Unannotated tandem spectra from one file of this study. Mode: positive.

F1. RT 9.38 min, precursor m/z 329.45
strong (>30%): 135.94 166.89 310.01 310.97 312.03
medium (5-30%): 115.95 184.87 196.92 201.04 211.03 211.93 212.92 213.89 215.02 216.89 229.05 240.00 282.11 283.09 284.12 285.04 299.91 319.08 319.89 320.90
weak (<5%): 165.94 198.98 202.01 257.93 294.06 312.97

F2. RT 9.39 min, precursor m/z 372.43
strong (>30%): 254.02
medium (5-30%): 118.00 128.99 146.93 191.95 240.06 242.09 255.04 256.04 273.98 280.95 281.62 353.01 354.09 355.02 356.08 362.37
weak (<5%): 245.03 363.44

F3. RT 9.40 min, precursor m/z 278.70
strong (>30%): 259.99
medium (5-30%): 115.89 120.02 129.11 165.96 232.03 233.03 234.04 250.07 261.03 262.00 268.50 269.40
weak (<5%): 204.03 204.96 235.07 241.96

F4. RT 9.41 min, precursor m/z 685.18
strong (>30%): 665.29 666.24 667.19 668.24
medium (5-30%): 342.03 343.01 454.26 455.17 456.23 457.17 512.22 513.14 527.01 529.18 537.16 538.17 539.22 552.08 553.15 554.21 555.14 556.12 557.15 566.18 567.20 568.25 569.18 570.31 571.23 572.31 640.25 641.25 648.21 649.20 669.21 674.87

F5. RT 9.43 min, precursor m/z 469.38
strong (>30%): 450.07 451.06 452.09
medium (5-30%): 226.88 228.99 240.12 241.04 244.11 289.05 304.16 322.15 323.10 337.03 339.03 340.16 341.17 352.16 354.06 354.97 356.09 369.13 370.13 379.11 407.11 409.12 410.50 411.38 416.17 423.16 424.13 425.24 431.97 434.09 459.23 459.74 460.45

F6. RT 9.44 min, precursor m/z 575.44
strong (>30%): 556.17 557.18 558.12
medium (5-30%): 232.97 268.02 346.11 347.13 348.06 395.03 410.02 411.96 427.10 428.06 429.10 441.05 442.16 443.13 444.13 445.18 446.14 456.21 457.12 458.18 459.13 460.15 461.11 485.17 528.87 530.08 531.09 532.23 539.06 540.15 544.12 559.16 565.39

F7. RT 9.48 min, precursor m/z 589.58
strong (>30%): 472.21 570.26 571.25 572.22
medium (5-30%): 247.07 359.97 361.05 426.09 426.97 438.08 441.17 442.15 443.12 456.16 457.16 458.02 459.16 460.19 461.18 470.11 471.18 473.29 474.20 475.14 476.39 482.78 515.19 543.24 544.21 545.09 546.18 553.23 554.25 573.24 579.24 579.98

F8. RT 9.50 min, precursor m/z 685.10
strong (>30%): 665.24 666.27 667.24 668.25
medium (5-30%): 244.04 340.95 341.97 342.94 442.14 455.11 456.09 486.83 512.22 513.13 527.14 536.21 537.18 538.12 552.16 553.24 554.19 555.18 567.18 568.21 569.22 570.14 571.13 640.16 641.21 642.32 648.31 649.17 650.21 669.27 674.52 675.25

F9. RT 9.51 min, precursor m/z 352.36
strong (>30%): 332.99 334.01 335.05
medium (5-30%): 118.05 129.12 158.04 186.12 194.09 204.95 216.88 219.08 222.96 226.06 236.06 237.00 238.11 253.11 254.10 261.98 262.97 272.03 277.88 288.19 291.11 291.95 293.05 305.05 305.98 307.01 307.95 309.09 329.12 336.11 342.93 343.57 344.17

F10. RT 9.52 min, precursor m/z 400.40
strong (>30%): 229.00 270.03 286.05 288.03 381.03 382.09 383.08 384.11
medium (5-30%): 129.08 157.10 175.09 215.01 226.00 229.97 243.97 245.01 252.99 268.00 269.04 271.00 272.12 283.06 284.04 285.01 286.96 300.12 310.08 339.98 340.77 355.08 356.02 357.13 365.16 390.65 391.24 391.98

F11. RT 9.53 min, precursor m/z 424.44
strong (>30%): 236.89 405.16 406.16 407.08
medium (5-30%): 213.03 214.99 229.11 242.03 242.98 258.03 265.02 266.00 277.00 282.06 288.16 292.94 293.98 295.04 306.03 308.12 310.04 312.06 326.07 333.90 334.90 364.98 366.08 378.08 379.17 381.16 387.04 388.04 408.10 414.25 414.92 415.94

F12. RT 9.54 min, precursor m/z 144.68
strong (>30%): 84.00 97.92 116.01 117.04 126.04
medium (5-30%): 75.95 85.05 86.02 87.02 88.02 97.03 99.01 99.99 101.99 113.90 129.05
weak (<5%): 117.91 131.23

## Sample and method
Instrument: LTQ FT
Preparation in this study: Direct infusion of bacterial extracts or nanoDESI-MS/MS sampling from agar cultures on LTQ FT instrument.
Medium: ISP2 agar
Run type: medium control
Method: nanoDESI-MS/MS direct sampling
Data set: Molecular networking as a dereplication strategy -Figure 4
